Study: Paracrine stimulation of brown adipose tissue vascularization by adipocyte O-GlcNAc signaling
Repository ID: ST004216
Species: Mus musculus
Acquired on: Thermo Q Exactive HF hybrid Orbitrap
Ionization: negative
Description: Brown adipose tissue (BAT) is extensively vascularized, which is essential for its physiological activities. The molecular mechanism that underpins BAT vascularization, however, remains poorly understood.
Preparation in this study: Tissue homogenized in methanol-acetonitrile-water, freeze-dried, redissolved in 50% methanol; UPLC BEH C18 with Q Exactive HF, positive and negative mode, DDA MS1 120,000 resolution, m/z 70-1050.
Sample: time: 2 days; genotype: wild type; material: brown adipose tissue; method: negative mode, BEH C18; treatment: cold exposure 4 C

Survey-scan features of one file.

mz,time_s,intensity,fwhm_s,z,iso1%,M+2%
808.5134,618,2.7e4,6,-,-,-
84.8015,618,2.6e4,2,-,-,-
128.9596,618,2.6e4,5,-,-,-
211.0723,618,2.6e4,3,-,-,-
393.2941,618,2.6e4,7,-,-,-
114.0560,618,2.3e4,71,-,-,-
187.9418,618,2.2e4,5,-,-,-
159.0664,618,2.0e4,51,-,-,-
387.1142,618,1.9e4,13,-,-,-
98.0247,618,1.4e4,10,-,-,-
281.5670,618,3.1e5,3,1,11,-
704.3390,618,1.9e5,4,1,31,-
128.0354,618,1.8e5,6,-,-,-
772.3277,618,7.9e4,4,1,32,-
468.1815,618,5.8e4,5,-,-,-
610.3736,618,4.2e4,4,-,-,-
282.8763,618,3.9e4,3,-,-,-
282.5492,618,3.8e4,4,-,-,-
185.0819,618,3.7e4,170,-,-,-
319.2221,618,3.4e4,3,-,-,-
260.0150,618,3.1e4,4,-,-,-
183.1027,618,2.4e4,11,-,-,-
652.3240,618,2.4e4,2,-,-,-
212.9792,618,2.2e4,25,-,-,-
805.6237,618,2.2e4,4,-,-,-
173.1019,618,2.2e4,32,-,-,-
159.0300,618,1.9e4,14,-,-,-
135.0453,618,1.8e4,76,-,-,-
279.9509,618,1.7e4,4,-,-,-
173.0455,618,1.7e4,6,-,-,-
155.0021,618,1.6e4,11,-,-,-
399.2514,619,2.9e5,3,1,25,-
82.8175,619,1.2e5,2,-,-,-
508.3399,619,1.0e5,4,1,36,-
242.1760,619,9.4e4,7,1,28,-
142.0925,619,6.3e4,2,-,-,-
295.2277,619,4.9e4,13,-,-,-
82.8182,619,3.8e4,2,-,-,-
467.2389,619,3.2e4,2,-,-,-
134.0473,619,3.1e4,170,-,-,-
231.9315,619,3.1e4,5,-,-,-
94.9903,619,2.8e4,4,-,-,-
407.2835,619,2.7e4,2,-,-,-
167.0236,619,2.7e4,5,-,-,-
199.0976,619,2.7e4,62,-,-,-
663.5396,619,2.0e4,2,-,-,-
150.0020,619,1.7e4,169,-,-,-
110.0248,619,1.5e4,7,-,-,-
558.3336,619,5.4e4,2,-,-,-
180.9852,619,2.1e4,4,-,-,-
278.1843,619,1.7e4,4,-,-,-
157.0507,619,1.6e4,9,-,-,-
187.0612,619,1.5e4,3,-,-,-
213.1131,619,1.4e4,12,-,-,-
616.2858,620,8.9e4,3,1,33,-
120.0793,620,5.9e4,3,-,-,-
201.1132,620,3.8e4,29,-,-,-
684.2742,620,3.0e4,3,-,-,-
538.2671,620,2.4e4,3,-,-,-
173.0819,620,2.3e4,157,-,-,-
120.0806,620,1.8e4,3,-,-,-
187.1340,620,1.4e4,92,-,-,-
267.2326,620,1.2e4,48,-,-,-
760.4953,621,1.6e4,6,-,-,-
366.2261,621,8.0e4,5,-,-,-
269.2483,621,3.2e4,5,-,-,-
339.2067,621,1.3e4,5,-,-,-
820.5663,621,1.2e4,11,-,-,-
594.3776,623,7.0e4,3,1,32,-
626.3688,623,1.8e4,3,-,-,-
279.2239,623,1.8e4,16,-,-,-
900.5887,623,1.5e4,11,-,-,-
335.2566,623,1.2e4,3,-,-,-
319.2642,623,2.1e4,5,-,-,-
347.2203,623,2.0e4,12,-,-,-
232.0436,624,2.8e5,27,-,-,-
506.3246,624,1.1e5,3,1,27,-
966.5702,624,3.5e4,12,1,53,20
323.2202,624,1.2e4,11,-,-,-
375.2515,626,2.3e5,3,1,23,4
403.2641,626,2.0e5,3,1,28,-
392.2417,626,6.9e4,3,-,-,-
443.2389,626,4.4e4,3,-,-,-
76.8174,626,2.2e4,4,-,-,-
511.2258,626,1.8e4,4,-,-,-
353.2696,626,1.6e4,4,-,-,-
365.2228,626,1.5e4,3,-,-,-
653.4927,626,1.2e4,13,-,-,-
469.2654,627,7.9e4,4,1,21,-
655.4220,627,1.3e4,3,-,-,-
423.2601,627,1.2e4,3,-,-,-
269.2483,627,6.4e4,3,1,14,-
337.2359,627,2.1e4,3,-,-,-
897.5697,628,2.4e4,16,-,-,-
669.5796,628,3.1e5,4,1,42,9
659.5510,628,1.9e5,4,1,42,27
686.5715,628,7.5e4,4,1,47,-
623.5746,628,2.7e4,3,1,37,-
165.0409,628,2.1e4,3,-,-,-
425.2667,628,1.2e4,4,-,-,-
357.2798,629,2.4e5,5,1,24,4
964.5545,630,2.6e4,13,1,49,-
854.5963,630,1.8e4,11,-,-,-
372.3118,630,6.1e4,3,-,-,-
896.5667,630,4.6e4,15,-,-,-
362.2832,631,1.3e4,3,-,-,-
127.0401,632,1.3e4,127,-,-,-
668.2775,632,1.2e4,3,-,-,-
459.3265,633,1.4e5,3,1,31,-
505.3316,633,8.0e4,4,1,45,-
532.3011,633,4.9e4,3,1,30,-
600.2896,633,2.2e4,3,-,-,-
363.2515,633,5.2e4,4,1,19,-
380.2417,633,2.3e4,3,-,-,-
447.3324,633,1.3e4,3,-,-,-
431.2387,633,1.3e4,3,-,-,-
582.3779,634,2.6e4,3,1,31,-
131.0714,634,2.0e4,167,-,-,-
443.2473,635,2.5e5,4,1,19,8
242.9433,635,2.1e4,104,-,-,-
477.3429,635,2.0e4,5,-,-,-
479.2238,635,1.7e4,3,-,-,-
379.2793,635,1.7e4,12,-,-,-
489.2525,635,1.4e4,3,-,-,-
858.6185,635,1.2e4,16,-,-,-
421.2990,635,1.5e4,12,-,-,-
403.3064,636,1.4e5,4,1,23,-
786.5687,636,2.6e4,12,-,-,-
117.0558,636,1.6e4,152,-,-,-
810.5300,636,1.2e4,18,-,-,-
726.5464,637,1.5e4,16,-,-,-
490.3300,637,1.4e4,3,-,-,-
407.2954,637,8.1e4,3,1,29,-
897.4929,637,2.2e4,4,1,51,-
145.0871,637,1.6e4,152,-,-,-
921.4922,638,1.6e4,4,-,-,-
787.5721,638,1.3e4,11,-,-,-
856.6114,638,6.0e4,18,1,57,-
174.0020,638,4.0e4,22,-,-,-
467.2862,638,3.8e4,4,-,-,-
297.2797,638,1.3e4,4,-,-,-
165.9791,639,2.6e5,50,-,-,-
923.5076,639,3.3e4,4,-,-,-
745.5043,639,2.5e4,6,-,-,-
871.4777,639,1.9e4,4,1,46,-
333.2798,640,1.4e5,4,1,21,-
924.5967,640,1.5e4,13,-,-,-
116.9209,640,1.3e4,59,-,-,-
698.5154,640,4.5e4,12,-,-,-
769.5615,640,1.4e4,17,-,-,-
369.3009,640,1.2e4,3,-,-,-
505.3316,641,6.6e4,4,1,42,-
495.3031,642,4.1e4,4,1,39,25
160.0980,642,2.7e4,27,-,-,-
857.5228,642,1.4e4,7,1,43,-
457.3340,642,1.3e4,4,-,-,-
403.3064,643,1.9e5,5,1,26,-
723.5971,643,4.6e4,4,1,61,-
768.5586,643,2.9e4,17,-,-,-
699.5187,643,2.0e4,11,-,-,-
169.0871,643,1.4e4,152,-,-,-
102.9568,644,1.7e5,118,-,-,-
332.9217,644,1.4e4,35,-,-,-
316.9478,644,1.8e5,105,-,-,-
750.5483,644,8.4e4,16,1,49,14
589.5179,644,2.7e4,3,-,-,-
186.9295,644,2.4e4,87,-,-,-
555.2143,644,2.2e4,3,-,-,-
818.5342,644,1.8e4,10,1,52,-
623.2026,644,1.3e4,3,-,-,-
265.9504,644,1.3e4,32,-,-,-
483.2810,644,1.3e4,6,-,-,-
351.2517,645,3.0e5,4,1,20,-
368.2417,645,1.2e5,4,1,15,-
419.2390,645,6.7e4,4,1,22,-
487.2260,645,4.1e4,4,1,23,-
329.2696,645,3.6e4,4,-,-,-
383.1893,645,3.5e4,3,-,-,-
341.2228,645,3.0e4,4,-,-,-
70.8173,645,2.0e4,4,-,-,-
831.6620,645,1.5e4,23,-,-,-
897.4930,646,5.0e4,4,1,46,-
919.4741,646,1.5e4,4,-,-,-
448.2411,646,1.3e4,3,-,-,-
923.5081,647,1.7e5,4,1,52,16
945.4921,647,5.3e4,4,1,50,13
461.2489,647,4.5e4,4,2,63,-
574.4982,647,1.3e4,10,-,-,-
712.4947,647,1.6e4,8,-,-,-
800.5469,647,1.5e4,7,1,58,-
871.4779,647,1.4e4,6,-,-,-
581.5266,648,3.1e5,10,1,36,7
571.4978,648,8.5e4,12,1,38,36
598.5165,648,8.4e4,10,1,33,6
359.2954,648,4.9e4,3,1,23,-
816.5788,648,4.8e4,12,1,52,-
493.3549,648,1.4e4,18,-,-,-
971.5094,649,1.2e4,7,1,57,-
121.9441,649,1.6e4,109,-,-,-
394.2573,650,6.2e4,4,1,22,-
355.2853,650,2.2e4,4,-,-,-
409.2050,650,1.2e4,3,-,-,-
377.2672,650,1.3e5,4,1,21,-
445.2545,650,4.5e4,4,1,24,-
513.2414,650,2.1e4,4,-,-,-
874.5639,650,1.9e4,8,1,54,-
367.2383,650,1.5e4,3,-,-,-
77.3213,650,1.5e4,4,-,-,-
748.5329,651,4.8e4,15,1,44,-
812.5839,651,1.2e4,11,1,49,-
786.5112,652,3.5e4,7,1,49,18
792.5583,652,1.9e4,21,-,-,-
775.6004,652,1.4e4,12,1,50,-
491.3589,653,2.3e5,17,-,-,-
481.3303,653,1.6e4,18,-,-,-
915.6017,653,1.5e4,3,-,-,-
774.5483,654,3.5e4,43,-,-,-
897.4934,655,4.7e4,4,1,55,17
790.5423,655,1.2e4,14,-,-,-
239.0595,655,1.2e4,4,-,-,-
945.4920,656,1.0e5,6,1,54,15
1013.4775,656,3.0e4,5,1,46,-
461.2488,657,7.9e4,6,2,55,-
651.4772,657,1.4e4,24,-,-,-
883.5376,658,2.0e4,7,1,53,-
144.0456,658,1.6e4,156,-,-,-
465.3040,659,5.7e4,4,1,33,-
971.5083,659,1.8e4,4,1,42,-
778.5637,659,8.0e4,11,1,46,12
381.2595,659,3.9e4,9,1,26,38
846.5520,659,2.1e4,10,1,44,-
365.1403,660,1.8e4,119,-,-,-
335.2955,662,2.5e4,3,-,-,-
745.5042,662,1.7e4,8,-,-,-
305.0817,663,3.5e4,125,-,-,-
143.0349,663,1.9e4,2,-,-,-
471.1058,663,1.4e4,5,-,-,-
850.5648,665,1.7e4,7,1,49,-
1013.4777,666,2.6e4,5,-,-,-
923.5083,666,3.0e5,4,1,48,16
945.4921,666,9.2e4,5,1,55,18
461.2489,666,7.2e4,5,2,53,-
146.9661,667,1.2e5,106,-,-,-
146.9831,667,1.6e4,48,-,-,-
465.3041,668,1.7e5,4,1,28,5
533.2908,668,2.7e4,4,1,34,-
788.5845,668,2.2e4,12,1,56,-
762.5119,668,1.6e4,7,1,56,-
926.5254,669,1.7e4,9,1,44,-
333.9379,669,1.4e4,66,-,-,-
240.9286,670,1.7e4,101,-,-,-
386.9040,670,1.4e4,31,-,-,-
226.9659,670,1.5e4,115,-,-,-
129.9758,671,1.8e5,121,-,-,-
288.9527,671,1.6e5,109,-,-,-
104.9539,671,5.6e4,118,-,-,-
452.9225,671,3.0e4,71,-,-,-
724.5320,671,1.3e4,11,1,44,-
384.9352,671,5.7e4,101,-,-,-
424.9277,671,5.2e4,78,-,-,-
119.9470,671,5.0e4,96,-,-,-
346.9116,671,3.0e4,46,-,-,-
92.9280,671,3.0e4,62,-,-,-
143.0350,671,1.7e4,10,-,-,-
368.9379,671,1.5e4,23,-,-,-
195.9533,671,1.2e4,43,-,-,-
459.3265,672,9.9e4,5,1,40,7
278.9239,672,4.2e4,52,-,-,-
322.9042,672,1.8e4,67,-,-,-
306.9189,673,4.6e4,68,-,-,-
393.1716,673,3.5e4,132,1,26,-
492.9147,673,2.6e4,43,-,-,-
94.9251,673,2.0e4,64,-,-,-
308.9160,673,1.8e4,53,-,-,-
520.9096,673,1.6e4,64,-,-,-
800.5473,673,1.4e4,8,1,46,-
210.9367,673,2.9e4,48,-,-,-
318.9166,673,2.1e4,38,-,-,-
322.9760,673,1.4e4,102,-,-,-
356.9403,674,9.6e4,99,-,-,-
857.6794,674,2.3e4,23,-,-,-
300.9739,674,1.3e4,96,-,-,-
238.9315,674,5.5e4,101,-,-,-
170.9443,674,2.6e4,101,-,-,-
197.9632,674,2.0e4,96,-,-,-
250.9290,674,1.9e4,19,-,-,-
726.5465,675,3.1e4,17,1,55,-
232.9865,675,1.8e4,39,-,-,-
260.9578,676,5.9e4,90,-,-,-
637.5902,676,4.1e4,22,1,42,-
447.1433,677,1.5e4,105,-,-,-
654.5799,678,1.4e4,17,-,-,-
372.9143,678,1.3e4,65,-,-,-
826.5630,678,1.1e5,8,1,50,-
505.3317,678,3.4e4,6,-,-,-
894.5514,678,2.8e4,8,1,60,-
143.0350,678,1.8e4,7,-,-,-
527.2889,679,1.9e4,5,-,-,-
627.5621,679,1.5e4,12,1,46,-
858.6828,679,1.5e4,20,-,-,-
962.5390,679,1.4e4,7,1,52,-
249.9758,679,1.2e4,63,-,-,-
925.5238,680,4.8e4,9,-,-,-
738.5099,680,2.5e4,7,1,44,-
553.4939,680,1.6e4,8,-,-,-
462.2568,680,1.2e4,9,-,-,-
947.5080,680,1.8e4,9,1,56,-
479.3561,680,1.3e4,5,-,-,-
949.5251,680,1.2e4,4,-,-,-
845.6153,680,1.2e4,16,-,-,-
762.5119,681,1.4e4,8,-,-,-
165.9791,682,2.7e5,11,-,-,-
926.5270,683,2.4e4,9,-,-,-
786.5112,683,1.3e4,7,1,44,-
844.6118,684,2.3e4,18,-,-,-
143.0349,684,1.9e4,4,-,-,-
872.5673,686,8.2e4,13,-,-,-
747.5677,686,1.8e4,8,1,49,-
874.5741,686,1.4e4,13,-,-,-
794.5513,687,1.2e4,11,-,-,-
479.3223,687,2.1e4,6,-,-,-
505.3318,688,2.0e5,4,1,36,7
776.5639,688,1.3e4,18,-,-,-
940.5555,688,4.5e4,12,1,45,-
873.5706,688,4.2e4,13,-,-,-
736.5209,689,1.2e4,3,-,-,-
716.5259,690,2.0e4,12,1,37,-
1008.5411,690,1.2e4,12,-,-,-
311.2953,691,1.8e4,5,-,-,-
803.6317,691,1.3e4,15,-,-,-
1014.5695,694,1.4e4,13,-,-,-
599.5290,696,5.5e4,16,1,42,-
609.5593,696,2.5e5,15,1,40,8
165.9791,696,2.4e5,5,-,-,-
878.5955,697,1.6e5,12,1,54,17
925.5241,697,4.5e4,5,-,-,-
337.3111,697,3.0e4,4,1,29,-
947.5079,697,1.3e4,6,1,56,-
174.9778,697,1.2e4,53,-,-,-
927.5196,697,2.4e4,13,1,36,-
627.5520,697,2.2e4,15,-,-,-
601.5251,697,2.1e4,13,-,-,-
462.2567,697,1.3e4,5,-,-,-
858.5308,698,1.0e5,13,1,53,-
946.5839,698,3.6e4,12,1,57,24
626.5492,700,5.0e4,16,-,-,-
926.5169,700,4.3e4,12,-,-,-
848.5025,700,1.4e4,11,1,52,41
860.5369,700,1.6e4,12,-,-,-
793.5512,700,1.4e4,12,-,-,-
143.0349,701,1.7e4,3,-,-,-
383.3530,703,1.6e4,5,-,-,-
459.3266,704,1.7e5,5,1,32,7
495.3031,704,2.0e4,5,1,40,-
129.0194,704,1.8e4,17,-,-,-
374.9064,705,1.7e4,25,-,-,-
464.9200,706,1.9e4,22,-,-,-
143.0350,707,1.7e4,5,-,-,-
115.9966,708,1.6e4,90,-,-,-
826.5628,708,5.5e4,9,1,55,15
894.5516,708,1.5e4,7,1,55,-
280.9209,709,1.5e4,22,-,-,-
328.9454,709,6.7e4,67,-,-,-
254.9167,709,2.6e4,29,-,-,-
178.9632,709,1.3e4,36,-,-,-
254.9885,710,2.3e4,117,-,-,-
414.8989,710,2.1e4,20,-,-,-
165.9791,711,2.7e5,46,-,-,-
220.9654,711,1.4e5,112,1,4,-
174.0020,711,5.9e4,90,-,-,-
396.9328,711,3.8e4,22,-,-,-
152.9783,711,3.2e4,72,-,-,-
300.9503,711,1.9e4,29,-,-,-
305.9430,712,1.4e4,24,-,-,-
461.1588,712,1.4e4,113,-,-,-
129.0194,713,1.8e4,6,-,-,-
192.9706,714,1.9e4,36,-,-,-
143.0349,714,1.5e4,2,-,-,-
851.5682,716,2.0e4,9,1,29,-
830.5941,717,6.8e4,14,-,-,-
898.5826,717,1.9e4,14,-,-,-
99.0064,717,3.9e4,100,-,-,-
850.5647,717,3.7e4,9,-,-,-
830.4980,717,2.5e4,9,1,54,-
747.5200,718,1.4e4,11,-,-,-
898.4861,718,1.2e4,9,1,58,-
817.5048,718,1.5e4,6,-,-,-
762.5116,719,1.3e5,8,1,50,15
742.5410,719,1.4e4,15,-,-,-
923.5084,719,1.2e4,6,1,54,-
143.0350,720,1.9e4,5,-,-,-
769.5060,721,3.7e4,5,1,37,-
234.0394,723,1.7e4,153,-,-,-
923.5853,724,3.3e4,13,1,32,-
991.5734,724,1.5e4,14,-,-,-
84.9907,724,2.2e4,97,-,-,-
143.0350,725,1.7e4,9,-,-,-
855.5993,725,1.5e5,13,-,-,-
129.0194,726,1.8e4,12,-,-,-
854.5960,727,2.9e5,13,-,-,-
